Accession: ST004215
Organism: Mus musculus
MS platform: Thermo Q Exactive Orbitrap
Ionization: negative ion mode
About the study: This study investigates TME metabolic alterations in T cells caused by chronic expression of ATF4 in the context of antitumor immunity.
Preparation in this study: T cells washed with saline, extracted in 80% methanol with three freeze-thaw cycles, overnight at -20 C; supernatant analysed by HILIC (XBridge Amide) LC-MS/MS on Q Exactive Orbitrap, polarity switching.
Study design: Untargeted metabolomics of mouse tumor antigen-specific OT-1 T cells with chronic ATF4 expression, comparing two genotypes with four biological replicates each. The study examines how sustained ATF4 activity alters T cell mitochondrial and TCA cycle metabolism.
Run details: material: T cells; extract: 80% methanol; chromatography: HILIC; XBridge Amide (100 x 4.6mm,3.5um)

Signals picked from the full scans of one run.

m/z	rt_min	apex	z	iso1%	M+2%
69.0094	1.56	5.0e5	-	-	-
130.0814	1.56	1.9e5	-	-	-
72.9932	1.56	7.3e4	-	-	-
89.0370	1.56	3.0e4	-	-	-
130.0820	1.58	3.4e5	-	-	-
114.0197	1.58	2.0e5	-	-	-
253.0927	1.58	1.6e5	-	-	-
135.0200	1.58	1.3e5	-	-	-
193.0981	1.58	9.5e4	-	-	-
89.0189	1.58	8.1e4	-	-	-
124.0027	1.58	3.8e4	-	-	-
133.0756	1.58	3.4e4	-	-	-
132.0666	1.58	3.3e4	-	-	-
178.0509	1.58	3.2e4	-	-	-
143.0461	1.58	3.2e4	-	-	-
78.9861	1.58	3.0e4	-	-	-
156.0666	1.61	4.1e5	-	-	-
130.0924	1.61	3.3e5	-	-	-
130.0913	1.61	3.2e5	-	-	-
89.0477	1.61	1.6e5	-	-	-
130.1279	1.61	1.5e5	-	-	-
130.0955	1.61	9.0e4	-	-	-
116.0668	1.61	8.6e4	-	-	-
174.0561	1.61	7.1e4	-	-	-
157.0981	1.61	4.8e4	-	-	-
159.0774	1.61	4.7e4	-	-	-
211.1088	1.61	4.4e4	-	-	-
161.0356	1.61	4.1e4	-	-	-
125.0244	1.61	3.9e4	-	-	-
147.0201	1.61	3.4e4	-	-	-
241.1196	1.61	3.4e4	-	-	-
214.1086	1.61	2.1e4	-	-	-
128.0718	1.64	2.9e5	-	-	-
138.0672	1.64	2.8e5	-	-	-
199.1088	1.64	2.7e5	-	-	-
101.0244	1.64	2.0e5	-	-	-
131.0843	1.64	1.9e5	-	-	-
144.0415	1.64	1.8e5	-	-	-
80.0256	1.64	1.7e5	-	-	-
165.0781	1.64	1.5e5	-	-	-
191.0562	1.64	1.3e5	-	-	-
200.0932	1.64	1.2e5	-	-	-
100.0039	1.64	1.2e5	-	-	-
87.0202	1.64	1.1e5	-	-	-
185.0931	1.64	1.0e5	-	-	-
146.0724	1.64	9.9e4	-	-	-
151.0512	1.64	9.9e4	-	-	-
162.0673	1.64	9.8e4	-	-	-
189.0781	1.64	8.6e4	-	-	-
243.0985	1.64	8.5e4	-	-	-
171.0775	1.64	7.6e4	-	-	-
150.0560	1.64	7.5e4	-	-	-
107.0380	1.64	7.3e4	-	-	-
192.0666	1.64	6.9e4	-	-	-
164.0353	1.64	6.9e4	-	-	-
220.0826	1.64	6.8e4	-	-	-
184.0625	1.64	6.3e4	-	-	-
139.0150	1.64	6.2e4	-	-	-
85.0298	1.64	6.0e4	-	-	-
112.0517	1.64	5.9e4	-	-	-
195.1138	1.64	5.7e4	-	-	-
225.1244	1.64	5.7e4	-	-	-
143.1077	1.64	5.5e4	-	-	-
295.8077	1.64	5.4e4	-	-	-
145.0871	1.64	5.2e4	-	-	-
67.0301	1.64	5.2e4	-	-	-
179.0825	1.64	5.2e4	-	-	-
154.0509	1.64	5.0e4	-	-	-
181.0983	1.64	5.0e4	-	-	-
131.0761	1.64	4.6e4	-	-	-
81.0461	1.64	4.6e4	-	-	-
158.0463	1.64	4.5e4	-	-	-
212.0918	1.64	3.4e4	-	-	-
99.0451	1.64	3.4e4	-	-	-
136.0073	1.64	3.3e4	-	-	-
169.0519	1.64	3.2e4	-	-	-
173.0719	1.64	3.0e4	-	-	-
312.8227	1.67	5.0e5	-	-	-
68.0142	1.67	4.6e5	-	-	-
145.0519	1.67	4.5e5	1	10	-
136.0404	1.67	4.3e5	1	9	-
123.0564	1.67	4.1e5	-	-	-
89.0217	1.67	4.0e5	-	-	-
151.0612	1.67	3.6e5	-	-	-
130.0412	1.67	3.6e5	-	-	-
97.0406	1.67	3.5e5	-	-	-
134.8946	1.67	3.5e5	-	-	-
130.0510	1.67	3.5e5	-	-	-
92.0255	1.67	3.2e5	-	-	-
107.0363	1.67	3.1e5	-	-	-
136.0515	1.67	3.1e5	-	-	-
148.0516	1.67	3.1e5	-	-	-
153.0670	1.67	2.9e5	1	14	-
120.0567	1.67	2.8e5	-	-	-
110.0359	1.67	2.7e5	-	-	-
122.0360	1.67	2.7e5	-	-	-
139.0512	1.67	2.5e5	-	-	-
126.9050	1.67	2.3e5	-	-	-
171.0675	1.67	2.3e5	-	-	-
121.0519	1.67	2.3e5	-	-	-
